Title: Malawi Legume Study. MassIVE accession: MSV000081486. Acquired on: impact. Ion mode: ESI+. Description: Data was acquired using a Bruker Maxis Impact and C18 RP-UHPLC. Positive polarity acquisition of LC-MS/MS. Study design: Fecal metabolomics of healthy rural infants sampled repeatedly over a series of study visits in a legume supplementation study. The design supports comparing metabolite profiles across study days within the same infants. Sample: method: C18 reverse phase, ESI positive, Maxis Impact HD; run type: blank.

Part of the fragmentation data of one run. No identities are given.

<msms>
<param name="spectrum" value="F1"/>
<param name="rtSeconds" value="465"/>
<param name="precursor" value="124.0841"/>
<mz_values>84.0648 116.9712 124.0866</mz_values>
<intensity_values>25 18 999</intensity_values>
</msms>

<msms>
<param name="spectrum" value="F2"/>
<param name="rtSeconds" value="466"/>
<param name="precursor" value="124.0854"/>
<mz_values>83.0623 115.9573 116.9748 124.0871</mz_values>
<intensity_values>48 29 45 999</intensity_values>
</msms>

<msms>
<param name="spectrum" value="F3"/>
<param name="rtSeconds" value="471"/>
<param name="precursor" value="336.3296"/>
<mz_values>80.9484 83.0871 95.0865 107.9662 109.1035 121.1035 128.1550 140.0668 151.0864 151.1116 162.9102 179.1750 184.1708 205.1960 221.1884 225.2006 235.2377 240.2147 240.2340 242.8483 250.2038 250.2226 263.2307 275.1651 278.9135 300.8041 302.2941 308.0616 308.1788 319.3041 320.3042 334.1241</mz_values>
<intensity_values>617 735 705 529 588 823 940 558 852 881 558 852 676 646 558 646 999 588 794 470 735 823 881 794 470 558 764 676 529 676 646 470</intensity_values>
</msms>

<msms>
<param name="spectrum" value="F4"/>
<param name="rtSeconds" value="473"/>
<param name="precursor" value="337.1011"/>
<mz_values>168.9509 183.1335 212.1957 242.8471 254.2439 281.0328 295.1656 300.8061 310.8413 319.2866 335.2238 335.2701 337.1046</mz_values>
<intensity_values>75 95 50 53 78 56 84 45 73 50 89 50 999</intensity_values>
</msms>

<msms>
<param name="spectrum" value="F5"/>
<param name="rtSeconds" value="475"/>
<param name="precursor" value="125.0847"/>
<mz_values>92.9519 115.9637 118.9692</mz_values>
<intensity_values>558 793 999</intensity_values>
</msms>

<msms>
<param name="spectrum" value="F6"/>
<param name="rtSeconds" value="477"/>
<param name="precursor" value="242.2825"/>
<mz_values>85.1052 112.0521 171.8881 242.2807</mz_values>
<intensity_values>115 48 36 999</intensity_values>
</msms>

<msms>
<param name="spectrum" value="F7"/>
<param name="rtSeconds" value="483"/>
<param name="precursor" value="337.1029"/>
<mz_values>151.0948 198.9916 213.1245 291.2001 308.9013 310.8459 319.2781 325.0778 334.2727 337.1016</mz_values>
<intensity_values>44 42 58 65 40 38 38 67 42 999</intensity_values>
</msms>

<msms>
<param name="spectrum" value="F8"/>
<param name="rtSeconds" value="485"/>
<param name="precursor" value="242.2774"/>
<mz_values>85.1075 127.1169 184.8860 185.8854 203.8733 226.1104 226.1750</mz_values>
<intensity_values>999 799 999 919 760 679 879</intensity_values>
</msms>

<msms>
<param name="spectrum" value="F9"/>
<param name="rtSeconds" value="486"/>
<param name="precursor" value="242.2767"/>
<mz_values>85.1011 107.9665 141.8281 184.8860 199.0650</mz_values>
<intensity_values>882 316 500 999 283</intensity_values>
</msms>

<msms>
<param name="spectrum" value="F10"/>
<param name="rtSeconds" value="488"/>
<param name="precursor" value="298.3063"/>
<mz_values>114.0867 125.1183 139.1112 184.8828 215.1744 232.0645 239.2333 241.1052 251.9373 252.8719 256.1244 257.2387 273.0612 281.2096 298.3077</mz_values>
<intensity_values>29 41 38 53 45 38 32 41 35 131 33 27 54 38 999</intensity_values>
</msms>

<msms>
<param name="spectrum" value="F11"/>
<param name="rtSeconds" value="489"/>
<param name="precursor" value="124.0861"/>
<mz_values>119.9577 124.0867</mz_values>
<intensity_values>25 999</intensity_values>
</msms>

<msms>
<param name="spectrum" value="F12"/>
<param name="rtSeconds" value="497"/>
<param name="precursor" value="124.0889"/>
<mz_values>83.0623 107.0584 115.9606 124.0878</mz_values>
<intensity_values>21 26 27 999</intensity_values>
</msms>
